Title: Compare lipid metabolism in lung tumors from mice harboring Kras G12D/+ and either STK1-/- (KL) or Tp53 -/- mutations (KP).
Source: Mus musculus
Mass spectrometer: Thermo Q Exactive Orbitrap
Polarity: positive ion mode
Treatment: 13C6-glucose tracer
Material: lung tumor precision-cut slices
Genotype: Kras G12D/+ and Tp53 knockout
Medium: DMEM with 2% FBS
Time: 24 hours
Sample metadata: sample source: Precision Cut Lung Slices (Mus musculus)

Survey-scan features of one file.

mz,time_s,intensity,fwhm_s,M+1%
1561.180,745,1.4e6,6,66
717.526,745,7.8e5,3,-
780.591,746,6.3e6,7,62
820.618,746,3.4e6,6,-
1494.087,746,2.8e6,7,-
821.639,746,2.7e6,5,-
819.630,746,2.2e6,6,-
1338.870,746,1.8e6,13,59
776.580,746,1.5e6,7,-
1535.181,746,1.5e6,6,73
1552.165,746,1.4e6,6,-
860.616,746,1.2e6,18,-
552.535,746,1.0e6,4,-
1311.851,746,1.0e6,6,87
1578.146,746,7.3e6,5,104
627.534,746,5.9e6,7,46
1478.153,746,3.8e6,7,-
1559.164,746,3.4e6,6,-
1482.167,746,2.4e6,7,-
1496.096,746,1.9e6,8,68
1444.112,746,1.9e6,6,71
1537.189,746,1.9e6,4,92
1468.158,746,1.1e6,6,102
1572.192,747,7.4e6,7,100
803.657,747,4.3e6,7,38
794.627,747,4.1e6,7,-
1502.115,747,2.0e6,6,82
778.588,747,1.7e6,5,-
1517.120,747,1.6e6,6,-
1514.200,747,1.5e6,6,-
1442.096,747,1.0e6,12,106
799.644,747,6.0e6,8,74
1518.217,747,1.5e6,7,120
1488.174,747,1.2e6,5,131
1513.198,747,9.5e5,8,-
1337.867,748,2.8e6,9,-
1495.091,748,2.5e6,7,-
773.614,748,1.9e6,7,-
1560.167,748,1.9e6,6,-
779.591,748,1.8e6,6,-
777.583,748,1.3e6,6,-
606.509,748,1.1e6,7,-
512.197,748,1.1e6,7,-
1506.090,748,9.7e5,4,-
609.519,748,9.6e5,5,-
1470.167,748,8.9e5,4,-
1558.158,748,6.0e6,6,-
790.536,748,3.6e6,8,44
756.591,748,2.6e6,7,68
1579.215,748,2.2e6,6,64
1515.205,748,1.2e6,5,123
861.619,748,9.6e5,5,-
1452.137,749,6.2e6,8,82
1479.156,749,4.0e6,8,-
802.654,749,3.3e6,8,-
1448.184,749,2.4e6,6,60
1517.211,749,1.8e6,5,-
785.611,749,1.7e6,5,-
1444.174,749,1.6e6,8,85
759.606,749,1.3e6,10,-
1520.223,749,1.3e6,6,-
889.642,749,8.1e5,3,-
1462.121,749,6.6e6,5,92
754.587,749,9.3e5,5,-
818.569,749,7.7e5,4,-
603.535,750,3.1e6,8,40
1444.070,750,1.7e6,4,97
1394.095,750,1.3e6,5,106
1420.073,750,1.1e6,5,72
731.569,750,9.0e5,4,-
585.519,750,3.0e6,6,47
731.692,750,2.4e6,9,-
1492.157,750,7.6e5,9,-
814.559,750,7.6e5,4,-
606.545,750,7.4e5,4,-
728.560,751,6.6e6,7,51
582.509,751,3.1e6,8,49
714.544,751,2.3e6,7,39
550.482,751,2.0e6,5,46
903.539,751,1.0e6,4,-
704.579,751,9.7e5,7,-
537.535,751,3.1e6,6,36
659.535,751,2.4e6,6,-
736.644,751,1.7e6,9,-
1396.109,751,1.3e6,5,69
535.509,751,1.3e6,3,-
957.810,751,1.0e6,8,-
741.660,751,8.4e5,5,-
740.558,752,6.7e6,11,57
1454.148,752,4.0e6,9,79
732.630,752,3.8e6,6,-
782.603,752,3.5e6,13,64
731.627,752,3.0e6,5,-
547.472,752,2.6e6,7,50
1480.163,752,2.1e6,13,-
749.687,752,7.9e5,5,-
1536.210,752,7.6e5,8,-
1563.115,752,7.1e5,3,-
818.589,752,7.0e5,7,-
742.573,752,6.3e6,8,49
